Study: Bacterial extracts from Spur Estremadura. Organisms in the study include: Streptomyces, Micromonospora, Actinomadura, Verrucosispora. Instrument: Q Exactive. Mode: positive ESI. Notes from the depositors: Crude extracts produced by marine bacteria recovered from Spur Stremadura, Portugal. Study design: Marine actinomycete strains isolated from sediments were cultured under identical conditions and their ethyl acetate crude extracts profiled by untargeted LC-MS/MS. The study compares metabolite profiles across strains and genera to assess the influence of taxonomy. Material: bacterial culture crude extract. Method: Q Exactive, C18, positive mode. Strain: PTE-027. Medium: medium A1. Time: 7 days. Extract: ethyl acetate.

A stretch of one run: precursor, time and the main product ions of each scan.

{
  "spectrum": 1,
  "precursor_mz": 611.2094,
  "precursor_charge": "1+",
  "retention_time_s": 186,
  "mz": [90.9771,283.1052,305.0869,351.0206,351.0924],
  "intensity": [35,100,70,6,6]
}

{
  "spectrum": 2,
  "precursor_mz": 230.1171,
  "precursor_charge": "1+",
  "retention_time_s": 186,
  "mz": [91.0547,99.0444,107.0496,122.0602,124.0759,134.0600,135.0914,167.0854,194.0965,195.0806,212.1068,230.1156],
  "intensity": [49,2,20,9,6,3,2,2,21,2,100,64]
}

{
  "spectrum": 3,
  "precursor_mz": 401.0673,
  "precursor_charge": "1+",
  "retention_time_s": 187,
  "mz": [165.9712,179.9869,239.9821,240.9904,268.9848,276.0190,285.0338,286.0398,288.0197,289.0269,300.0190,304.0144,304.0504,314.0346,316.0142,317.0220,318.0296,332.0468,336.0401,360.0404,378.0509,401.0690],
  "intensity": [8,6,7,11,6,6,5,28,11,10,5,6,12,99,31,6,28,33,5,78,100,6]
}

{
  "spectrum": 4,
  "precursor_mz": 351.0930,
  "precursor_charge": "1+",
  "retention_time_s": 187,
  "mz": [90.9771,214.0326,283.1051,305.0869],
  "intensity": [55,4,100,45]
}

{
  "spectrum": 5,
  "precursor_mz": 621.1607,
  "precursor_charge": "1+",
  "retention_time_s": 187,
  "mz": [124.0870,202.0317,269.0381,278.0482,315.0421,317.0576,331.0382,333.0528,334.0563,356.0701,361.0473,484.0984,557.1479,575.1567,593.1669],
  "intensity": [3,7,3,3,29,6,2,87,5,3,39,2,8,100,6]
}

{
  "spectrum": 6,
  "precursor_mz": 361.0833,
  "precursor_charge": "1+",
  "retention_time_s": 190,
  "mz": [110.0715,123.0793,124.0870,221.1394,249.1343,253.1116,281.1066,282.1141,333.0525,361.0815],
  "intensity": [65,43,100,4,2,2,2,5,4,5]
}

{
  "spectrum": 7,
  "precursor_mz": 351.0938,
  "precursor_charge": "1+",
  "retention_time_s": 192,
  "mz": [90.9772,214.0321,283.1051,305.0871],
  "intensity": [88,4,100,43]
}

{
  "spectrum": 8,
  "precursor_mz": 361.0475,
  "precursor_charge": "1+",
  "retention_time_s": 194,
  "mz": [110.0716,123.0793,124.0871,221.1399,249.1353,253.1120,281.1060,282.1143,292.0449,315.0419,317.0586,333.0531,361.0471],
  "intensity": [63,43,99,4,3,2,2,6,4,6,6,100,9]
}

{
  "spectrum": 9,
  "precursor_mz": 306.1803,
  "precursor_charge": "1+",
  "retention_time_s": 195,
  "mz": [86.0607,120.0806,131.0690,158.0600,159.0635,160.0716,261.1230,265.1159,306.1796],
  "intensity": [2,3,2,29,33,5,15,100,42]
}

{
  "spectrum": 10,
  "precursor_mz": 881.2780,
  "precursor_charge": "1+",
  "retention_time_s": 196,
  "mz": [315.0416,317.0567,332.0554,333.0530,345.0739,360.0496,361.0480,575.1584],
  "intensity": [8,6,2,100,2,2,55,17]
}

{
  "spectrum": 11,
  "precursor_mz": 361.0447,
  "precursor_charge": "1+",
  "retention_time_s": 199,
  "mz": [110.0716,123.0793,124.0871,221.1395,251.1366,281.1060,282.1144,315.0417,317.0584,333.0530,356.0687,361.0467],
  "intensity": [60,44,92,4,5,2,4,7,6,100,2,8]
}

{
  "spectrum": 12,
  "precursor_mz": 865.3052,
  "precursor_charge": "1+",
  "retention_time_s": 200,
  "mz": [84.0481,128.9113,150.9499,317.0809,335.0911,345.0758,363.0849,515.9545,559.1859],
  "intensity": [4,4,4,81,38,100,22,8,16]
}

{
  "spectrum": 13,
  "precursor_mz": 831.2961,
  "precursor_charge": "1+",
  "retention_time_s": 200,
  "mz": [311.0672,315.0423,317.0590,332.0550,333.0530,345.0751,356.0686,360.0499,361.0483,366.0501,525.1795,575.1578],
  "intensity": [3,7,8,2,100,4,2,4,65,2,14,5]
}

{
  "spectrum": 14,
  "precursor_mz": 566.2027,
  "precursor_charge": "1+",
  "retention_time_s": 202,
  "mz": [124.0756,154.0737,167.1304,210.0079,226.0033,228.0195,253.9982,272.0087,281.0206,282.0659,285.0546,296.0449,310.0607,311.0685,328.0714,329.0791,356.0663,374.0776,474.1915,492.2002,510.2140,538.2078],
  "intensity": [6,8,7,10,13,8,97,17,5,15,7,7,21,8,13,12,100,8,8,5,11,19]
}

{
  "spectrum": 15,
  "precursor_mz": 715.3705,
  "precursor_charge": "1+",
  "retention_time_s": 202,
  "mz": [84.9602,267.1019,285.1121,295.0957,303.1229,313.1068,331.1174,336.1223,505.2329,523.2441],
  "intensity": [15,3,13,10,5,100,32,3,18,3]
}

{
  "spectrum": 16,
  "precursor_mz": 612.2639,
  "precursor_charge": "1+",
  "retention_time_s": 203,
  "mz": [226.0045,246.0208,288.0192,297.0529,315.0440,316.0503,329.0223,329.0588,330.0296,333.0533,334.0607,347.0681,361.0470,372.1128,374.0932,386.0921,390.1254,392.1035,404.1039,408.1359,492.2024,524.1917],
  "intensity": [10,24,15,9,9,17,17,11,63,55,17,17,27,100,35,38,17,11,21,10,21,9]
}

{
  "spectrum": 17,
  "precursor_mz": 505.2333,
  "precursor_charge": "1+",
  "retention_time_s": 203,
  "mz": [75.0863,84.9602,89.0603,102.9708,151.0657,209.8804,211.1448,223.8795,266.0468,267.0498,267.0999,267.9735,285.1117,294.0434,295.0457,295.0953,303.1220,313.1068,331.1176,336.1219,505.2273],
  "intensity": [2,27,2,4,2,2,4,2,21,18,3,2,20,8,9,11,8,100,32,5,3]
}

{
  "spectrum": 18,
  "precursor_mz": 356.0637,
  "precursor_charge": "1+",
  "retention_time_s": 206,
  "mz": [154.0739,156.9823,158.0608,210.0083,226.0032,228.0196,239.0122,239.0488,240.9914,253.9982,255.9781,267.0060,272.0090,282.0656,285.0540,285.0870,287.0709,296.0455,310.0606,311.1382,315.1070,356.0664],
  "intensity": [14,7,7,12,22,10,8,15,7,100,8,8,13,19,23,8,8,11,9,8,13,26]
}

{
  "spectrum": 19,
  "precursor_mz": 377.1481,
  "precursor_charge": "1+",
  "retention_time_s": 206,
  "mz": [84.9602,102.9705,267.1014,285.1120,295.0959,303.1226,313.1068,331.1174,336.1231],
  "intensity": [31,3,4,17,10,8,100,30,3]
}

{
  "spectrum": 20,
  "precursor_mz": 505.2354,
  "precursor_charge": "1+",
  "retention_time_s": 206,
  "mz": [84.9602,90.9773,121.0150,149.0819,161.0390,211.1430,226.9520,266.0472,267.0510,285.1128,294.0428,295.0443,295.0967,303.1227,313.1068,331.1183,350.9378],
  "intensity": [31,8,3,3,3,5,4,38,41,16,12,19,12,8,100,28,4]
}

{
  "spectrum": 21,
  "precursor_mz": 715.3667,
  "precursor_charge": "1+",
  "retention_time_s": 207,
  "mz": [84.9602,226.9523,266.0478,267.0493,267.1008,285.1122,294.0445,295.0458,295.0957,303.1226,313.1067,331.1173,505.2332,523.2438],
  "intensity": [12,2,3,2,2,12,3,3,11,7,100,28,19,2]
}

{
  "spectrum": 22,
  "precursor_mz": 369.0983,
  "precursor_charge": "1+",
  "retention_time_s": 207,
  "mz": [90.9771,153.0660,154.0735,158.9640,210.0085,226.0034,228.0193,253.9982,272.0091,282.0662,296.0455,328.0715,346.0819],
  "intensity": [11,2,3,4,12,11,6,100,12,3,2,10,5]
}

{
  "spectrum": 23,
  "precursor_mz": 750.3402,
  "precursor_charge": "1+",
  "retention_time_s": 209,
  "mz": [124.0759,154.0737,227.9991,253.9982,259.0180,282.0669,285.0695,302.0719,303.0809,310.0620,330.0670,348.0775,352.1308,354.1280,396.1250,431.1349,449.1478,451.1423,474.1948,492.2025,512.2091,540.2059],
  "intensity": [8,18,5,20,5,6,4,5,11,4,14,26,5,8,10,5,11,5,7,4,100,7]
}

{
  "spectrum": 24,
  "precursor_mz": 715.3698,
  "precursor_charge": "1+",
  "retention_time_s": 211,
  "mz": [84.9602,267.1016,285.1120,295.0959,303.1227,313.1068,331.1175,336.1240,477.2367,505.2331,523.2432],
  "intensity": [15,3,14,11,7,100,30,3,2,17,2]
}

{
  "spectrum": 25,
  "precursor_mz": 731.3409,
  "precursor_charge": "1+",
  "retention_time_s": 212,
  "mz": [187.0156,193.1337,195.0218,241.0265,267.0791,281.0585,283.0728,285.0896,301.0838,310.0716,311.0686,328.0822,329.0795,352.0956,475.2001,491.1962,493.2108,516.2264,521.2060],
  "intensity": [3,2,2,3,28,8,8,30,4,2,66,5,68,3,19,3,100,3,16]
}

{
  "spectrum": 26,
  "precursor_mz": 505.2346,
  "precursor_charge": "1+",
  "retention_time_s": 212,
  "mz": [84.9602,90.9773,102.9708,211.1450,226.9515,267.1007,285.1119,295.0946,303.1225,313.1068,331.1171,336.1235],
  "intensity": [28,2,3,2,2,4,24,9,8,100,31,2]
}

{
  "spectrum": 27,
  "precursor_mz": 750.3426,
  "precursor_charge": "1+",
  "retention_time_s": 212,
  "mz": [124.0759,154.0735,226.0034,227.9991,246.0094,253.9982,259.0175,282.0661,302.0700,303.0794,330.0668,345.0777,348.0777,354.1277,396.1247,431.1375,449.1480,451.1434,474.1921,494.1968,512.2092,540.2042],
  "intensity": [9,15,5,5,5,21,6,7,6,11,16,5,22,10,10,5,11,5,6,5,100,9]
}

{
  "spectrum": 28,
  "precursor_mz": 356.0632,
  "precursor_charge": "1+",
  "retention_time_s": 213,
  "mz": [134.0720,154.0743,179.0807,210.0083,211.1445,212.1489,226.0032,228.0181,228.0866,242.0341,244.0139,253.9983,271.0390,272.0090,282.0673,285.0545,296.0441,310.0614,315.1070,328.0710,333.0776,356.0654],
  "intensity": [5,17,5,19,10,5,19,5,6,5,5,100,15,14,7,18,8,8,13,6,6,15]
}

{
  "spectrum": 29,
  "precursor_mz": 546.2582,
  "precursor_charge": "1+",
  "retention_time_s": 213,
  "mz": [84.9602,267.1006,285.1120,295.0959,303.1227,313.1068,331.1175,336.1233,505.2328],
  "intensity": [22,3,15,8,9,100,35,4,8]
}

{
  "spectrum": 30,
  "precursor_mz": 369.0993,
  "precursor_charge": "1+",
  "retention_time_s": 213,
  "mz": [90.9772,153.0657,154.0736,158.9639,210.0086,226.0033,228.0192,253.9983,272.0090,282.0663,328.0717,346.0820],
  "intensity": [9,2,2,4,13,9,5,100,12,2,9,4]
}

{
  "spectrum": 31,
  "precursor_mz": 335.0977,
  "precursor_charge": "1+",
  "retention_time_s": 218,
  "mz": [90.9772,198.0374,267.1104,289.0922],
  "intensity": [45,4,100,42]
}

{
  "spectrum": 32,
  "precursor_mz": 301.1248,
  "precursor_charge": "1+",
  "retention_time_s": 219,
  "mz": [90.9771,115.0870,137.0694,144.0445,144.0808,156.0812,158.0597,163.1229,179.1068,192.1018,211.0872,224.0898,237.1033,238.0850,239.0804,254.8895,255.1323,256.1745,265.0984,269.1184,283.1052,301.1258],
  "intensity": [56,2,3,3,2,2,2,32,2,3,3,2,2,2,2,2,2,3,2,7,15,100]
}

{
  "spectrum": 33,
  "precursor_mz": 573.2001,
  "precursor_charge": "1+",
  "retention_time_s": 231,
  "mz": [139.9329,230.1152,239.0784,283.0763,301.0859,319.0619,319.0966,324.0993,329.0416,329.0807,334.8746,339.1689,347.0905,357.1419,357.1858,491.9456,527.1960],
  "intensity": [2,3,8,8,100,3,38,3,4,64,2,2,16,56,3,3,7]
}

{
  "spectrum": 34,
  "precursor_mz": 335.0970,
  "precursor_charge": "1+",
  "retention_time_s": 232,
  "mz": [90.9772,159.0679,179.1178,198.0376,207.1126,267.1104,289.0923],
  "intensity": [96,4,28,3,24,100,44]
}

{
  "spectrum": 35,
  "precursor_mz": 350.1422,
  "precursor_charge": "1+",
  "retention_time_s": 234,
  "mz": [130.0652,132.0808,170.0600,229.0971,272.1026,280.0627,281.0657,309.0609],
  "intensity": [100,4,3,30,4,5,17,6]
}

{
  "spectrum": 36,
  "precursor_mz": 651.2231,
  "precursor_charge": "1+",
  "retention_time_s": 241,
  "mz": [92.9511,232.1323,322.0867,340.0968,358.1072,363.1101,368.0919,386.1004,475.1752,605.2177],
  "intensity": [2,2,11,100,28,3,52,5,2,7]
}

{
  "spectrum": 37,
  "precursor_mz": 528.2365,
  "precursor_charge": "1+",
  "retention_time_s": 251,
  "mz": [130.0652,172.0867,216.0763,243.0876,286.1544],
  "intensity": [31,3,3,100,13]
}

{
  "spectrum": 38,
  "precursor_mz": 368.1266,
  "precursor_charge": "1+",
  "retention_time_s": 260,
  "mz": [110.0603,111.0443,158.0602,209.1641,213.0316,220.0341,227.0481,241.0266,243.0431,245.0577,256.1081,257.0575,283.1099,297.0882,299.1043,301.1209,317.1153,327.1000,345.1108,345.1531,350.1495,368.1222],
  "intensity": [31,4,71,11,8,6,5,6,10,5,18,6,29,6,22,45,6,36,100,5,5,14]
}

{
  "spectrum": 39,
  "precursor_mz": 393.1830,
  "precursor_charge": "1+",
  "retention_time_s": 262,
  "mz": [84.9603,102.9707,130.0651,137.0598,283.1320,301.1434,311.1255,319.1538,329.1382,347.1489,352.1554,370.1635],
  "intensity": [34,2,2,2,11,30,8,18,100,53,6,2]
}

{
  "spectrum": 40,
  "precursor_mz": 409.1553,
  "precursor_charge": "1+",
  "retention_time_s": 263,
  "mz": [209.1646,213.0321,241.0260,243.0432,245.0590,281.0953,283.1101,297.0884,299.1048,301.1208,317.1153,327.0998,345.1107,363.1212,368.1263],
  "intensity": [5,3,2,3,4,2,16,4,18,33,5,35,100,2,7]
}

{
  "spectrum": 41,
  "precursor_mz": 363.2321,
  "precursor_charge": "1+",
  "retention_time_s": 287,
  "mz": [87.0446,88.0762,90.9772,158.9641,160.0789,174.1125,216.1417,220.1781],
  "intensity": [36,2,5,2,5,42,100,3]
}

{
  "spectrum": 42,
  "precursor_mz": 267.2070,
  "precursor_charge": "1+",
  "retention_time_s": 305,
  "mz": [105.0701,135.0804,152.1069,222.1487],
  "intensity": [2,100,37,73]
}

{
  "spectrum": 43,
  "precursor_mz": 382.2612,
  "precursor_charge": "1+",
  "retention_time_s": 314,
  "mz": [164.0931,174.0553,203.1432,219.1743,341.1628,382.2641],
  "intensity": [100,9,3,69,4,84]
}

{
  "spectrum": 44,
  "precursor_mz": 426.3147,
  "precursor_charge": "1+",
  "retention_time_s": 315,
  "mz": [87.0446,205.1435,213.1642,337.2523,355.2631,373.2739],
  "intensity": [100,29,2,3,33,9]
}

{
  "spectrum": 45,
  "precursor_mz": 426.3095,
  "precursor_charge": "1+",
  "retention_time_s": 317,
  "mz": [87.0446,205.1435,355.2633,373.2735],
  "intensity": [100,32,11,3]
}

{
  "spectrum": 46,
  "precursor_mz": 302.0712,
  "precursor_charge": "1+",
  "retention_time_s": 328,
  "mz": [204.9931,223.0050,238.0283,241.0156,246.0210,252.0076,256.0390,261.0444,264.0314,279.0549,287.0471,302.0707],
  "intensity": [2,40,6,16,100,6,13,98,5,49,2,8]
}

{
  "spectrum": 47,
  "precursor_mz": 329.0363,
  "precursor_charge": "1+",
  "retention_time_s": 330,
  "mz": [98.9846,174.9920,176.9889,208.8829,226.8936,236.8780,252.9968,254.8882,264.8729,282.8835,288.0053],
  "intensity": [100,13,6,6,7,4,2,4,15,9,26]
}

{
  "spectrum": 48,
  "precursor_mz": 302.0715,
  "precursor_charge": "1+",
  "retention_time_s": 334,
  "mz": [86.0607,120.0809,204.9954,223.0051,237.9083,238.0285,241.0158,242.2477,246.0211,252.0080,256.0388,261.0446,261.1225,264.0322,279.0551,287.0479,302.0704],
  "intensity": [2,10,3,39,5,5,16,3,96,8,12,100,15,4,49,3,8]
}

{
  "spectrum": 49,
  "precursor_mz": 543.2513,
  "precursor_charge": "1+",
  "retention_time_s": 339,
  "mz": [91.9224,405.1514,407.1655,423.1606,425.1770,433.2003,441.1680,443.1877,446.1713,460.1937,461.1971,466.2015,479.2083,497.2196,520.2322],
  "intensity": [2,4,7,7,31,4,3,100,2,4,31,5,24,27,2]
}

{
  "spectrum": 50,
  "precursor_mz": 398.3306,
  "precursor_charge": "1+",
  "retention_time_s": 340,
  "mz": [81.0705,85.0654,95.0860,99.0808,107.0860,109.1017,111.0808,133.1013,145.1014,159.1171,161.1327,176.1074,199.1482,201.1642,213.1639,215.1789,227.1788,229.1941,253.1954,309.2575,327.2681,345.2786],
  "intensity": [3,3,3,5,4,3,9,3,3,4,3,3,16,4,10,4,4,4,4,22,100,45]
}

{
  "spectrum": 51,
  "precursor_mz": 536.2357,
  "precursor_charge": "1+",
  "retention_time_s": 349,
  "mz": [76.1040,89.0601,107.0708,147.0552,175.0503,193.0603,207.0764,219.0761,225.0865,251.1027,313.1392],
  "intensity": [3,4,7,3,31,4,100,11,4,66,33]
}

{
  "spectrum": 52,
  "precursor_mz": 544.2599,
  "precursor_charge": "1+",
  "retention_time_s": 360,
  "mz": [130.0653,328.1116,350.1310,366.1652,378.1649,382.1591,383.1661,390.1643,393.1497,396.1731,404.1427,406.1590,408.1745,411.1616,422.1574,424.1704,426.1850,440.1639,444.1957,462.2066,476.1867,480.2171],
  "intensity": [3,2,2,2,3,7,4,8,2,5,3,9,37,5,5,14,100,11,31,27,4,4]
}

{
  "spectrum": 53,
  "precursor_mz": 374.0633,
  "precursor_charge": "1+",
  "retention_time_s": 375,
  "mz": [81.0703,98.9846,105.0705,107.0859,109.1011,151.0751,152.0792,164.0932,174.0552,174.9923,176.9892,194.0278,250.9997,252.9970,293.2119,306.1121,321.2432,329.0064,333.1670,333.2034,338.2570,356.2672],
  "intensity": [3,100,3,2,3,6,4,4,2,27,10,3,8,16,2,5,3,9,3,2,2,6]
}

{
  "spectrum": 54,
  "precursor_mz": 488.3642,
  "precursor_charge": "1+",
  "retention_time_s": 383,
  "mz": [81.0703,95.0861,109.1016,137.0458,164.0930,307.2266,335.2943,352.3210,471.3330],
  "intensity": [4,4,3,100,2,2,10,9,17]
}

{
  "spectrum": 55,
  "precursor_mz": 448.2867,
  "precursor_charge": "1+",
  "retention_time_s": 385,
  "mz": [137.0456,165.1273,211.0786,319.1363,358.1960,375.1987],
  "intensity": [2,4,4,2,12,100]
}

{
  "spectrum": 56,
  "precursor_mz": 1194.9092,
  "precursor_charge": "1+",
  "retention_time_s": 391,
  "mz": [135.1169,195.1381,215.1793,221.1537,243.2105,247.1695,321.2582,339.2678,357.2788,375.2891,410.3262,785.5894],
  "intensity": [2,2,3,3,2,2,4,11,100,10,10,3]
}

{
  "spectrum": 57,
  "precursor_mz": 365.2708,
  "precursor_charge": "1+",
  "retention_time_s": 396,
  "mz": [121.0650,138.0913,208.1331,219.1744,233.1541,250.1800,320.2219,365.2661],
  "intensity": [34,5,3,1,2,16,52,100]
}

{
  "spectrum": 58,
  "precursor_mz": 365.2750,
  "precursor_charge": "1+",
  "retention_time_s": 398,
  "mz": [121.0650,138.0913,208.1332,219.1738,233.1540,250.1802,320.2220],
  "intensity": [61,7,7,3,4,28,100]
}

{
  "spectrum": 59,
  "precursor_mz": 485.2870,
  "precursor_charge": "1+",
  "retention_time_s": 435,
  "mz": [138.1275,168.1385,189.0158,203.0310,214.1443,227.1764,267.2067,297.2171,319.2590,337.2701,380.3157,485.2858],
  "intensity": [3,2,100,10,3,2,5,84,2,9,3,40]
}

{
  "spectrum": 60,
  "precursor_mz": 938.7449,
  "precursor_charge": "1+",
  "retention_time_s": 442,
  "mz": [85.1017,141.1642,149.0234,167.0338,307.1901,447.3453],
  "intensity": [11,5,100,24,7,2]
}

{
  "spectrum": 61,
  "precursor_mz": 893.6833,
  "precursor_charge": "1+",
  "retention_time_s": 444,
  "mz": [171.0055,189.0158,329.1718,447.3444,469.3288],
  "intensity": [2,5,11,100,94]
}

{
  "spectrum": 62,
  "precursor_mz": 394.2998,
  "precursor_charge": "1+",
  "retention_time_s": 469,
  "mz": [85.0652,90.9775,91.9249,121.0656,126.0376,149.0234,150.0267,151.0283,152.0312,157.1405,167.0343,168.0378,169.0398,170.0418,246.2336,281.1726,282.1759,353.2906,394.3011],
  "intensity": [1,1,1,1,2,13,17,18,7,1,1,1,2,1,1,1,2,2,100]
}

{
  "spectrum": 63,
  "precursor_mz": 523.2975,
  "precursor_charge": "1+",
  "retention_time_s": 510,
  "mz": [90.9774,148.0040,362.2545,398.2733,455.3128,487.2680,505.2798,523.2903],
  "intensity": [2,17,2,6,100,12,10,5]
}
